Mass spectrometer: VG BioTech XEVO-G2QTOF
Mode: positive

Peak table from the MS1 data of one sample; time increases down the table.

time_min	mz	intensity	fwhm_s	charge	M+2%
12.49	195.122	2.6e2	1	-	-
12.49	232.015	3.7e2	1	-	-
12.49	174.129	5.2e2	5	-	-
12.49	368.307	3.6e2	0	-	-
12.50	102.128	3.1e2	1	-	-
12.50	289.141	5.5e2	1	-	-
12.50	429.246	5.4e2	1	-	-
12.50	139.918	3.2e2	1	-	-
12.51	375.214	5.5e2	3	-	-
12.51	429.241	4.7e2	5	-	-
12.51	232.016	3.6e2	2	-	-
12.51	231.104	2.7e2	2	-	-
12.51	368.301	3.2e2	1	-	-
12.51	234.020	3.1e2	3	-	-
12.52	170.097	4.8e2	3	1	-
12.52	217.111	3.1e2	1	-	-
12.52	217.101	2.7e2	2	-	-
12.52	368.307	3.7e2	1	-	-
12.52	174.124	3.7e2	1	-	-
12.53	233.080	4.8e2	2	-	-
12.53	187.128	3.1e2	1	-	-
12.53	115.088	2.8e2	1	-	-
12.53	229.142	6.0e2	2	-	-
12.53	171.152	4.7e2	2	-	-
12.53	249.210	2.8e2	2	-	-
12.53	182.194	3.3e2	1	-	-
12.54	368.298	3.4e2	3	-	-
12.54	234.018	3.1e2	1	-	-
12.54	174.130	5.7e2	4	-	-
12.54	158.097	3.3e2	3	-	-
12.54	359.243	3.2e2	1	-	-
12.55	217.106	5.1e2	4	-	-
12.55	196.064	2.8e2	2	-	-
12.55	289.137	2.7e2	2	-	-
12.55	526.436	2.7e2	1	-	-
12.55	171.152	4.5e2	0	-	-
12.55	173.079	2.8e2	1	-	-
12.56	368.300	3.7e2	1	-	-
12.57	375.214	4.9e2	1	-	-
12.57	174.127	3.1e2	1	-	-
12.57	217.108	5.4e2	1	-	-
12.57	233.081	5.7e2	2	-	-
12.57	130.159	6.1e2	2	-	-
12.57	338.342	3.0e2	2	-	-
12.58	145.985	5.4e2	1	-	-
12.58	375.219	5.4e2	1	-	-
12.58	249.209	3.9e2	2	-	-
12.58	206.016	3.0e2	1	-	-
12.58	231.102	2.8e2	1	-	-
12.58	236.028	6.1e2	1	-	-
12.58	139.915	3.3e2	1	-	-
12.58	173.080	2.8e2	1	-	-
12.58	192.987	4.9e2	1	-	-
12.58	280.254	2.9e2	1	-	-
12.58	105.954	5.3e2	2	-	-
12.58	238.030	2.8e2	1	-	-
12.58	147.986	2.7e2	2	-	-
12.59	170.094	3.4e2	1	-	-
12.59	206.020	3.7e2	1	-	-
12.59	149.024	3.3e2	1	-	-
12.59	104.106	4.1e2	1	-	-
12.59	170.098	4.5e2	3	-	-
12.60	485.303	4.1e2	2	-	-
12.60	245.112	3.1e2	0	-	-
12.60	465.342	2.6e2	1	-	-
12.60	234.021	6.1e2	1	-	-
12.60	236.028	5.4e2	1	-	-
12.60	368.302	4.2e2	1	-	-
12.61	354.288	3.1e2	1	-	-
12.61	289.141	3.0e2	2	-	-
12.61	375.213	5.9e2	3	1	-
12.61	139.913	3.3e2	1	-	-
12.61	102.092	2.8e2	1	-	-
12.62	173.081	3.7e2	1	-	-
12.62	375.219	3.6e2	1	-	-
12.62	413.262	3.5e2	1	-	-
12.62	190.993	3.0e2	2	-	-
12.62	368.305	3.5e2	1	-	-
12.63	204.023	3.0e2	1	-	-
12.63	245.120	3.5e2	1	-	-
12.63	359.243	3.8e2	1	-	-
12.63	173.079	4.5e2	1	-	-
12.64	359.235	3.6e2	1	-	-
12.64	130.159	2.9e2	1	-	-
12.64	272.190	3.0e2	1	-	-
12.64	399.305	2.9e2	1	-	-
12.65	234.021	2.8e2	2	-	-
12.65	233.079	3.6e2	1	-	-
12.65	101.068	2.8e2	1	-	-
12.65	232.018	3.9e2	1	-	-
12.65	217.102	3.8e2	1	-	-
12.65	257.139	2.8e2	2	-	-
12.66	174.128	3.7e2	2	-	-
12.66	258.900	3.1e2	3	-	-
12.66	315.177	2.9e2	1	-	-
12.66	272.192	2.7e2	2	-	-
12.67	170.096	3.5e2	2	-	-
12.67	103.956	3.3e2	1	-	-
12.67	102.090	2.7e2	2	-	-
12.67	101.075	2.7e2	1	-	-
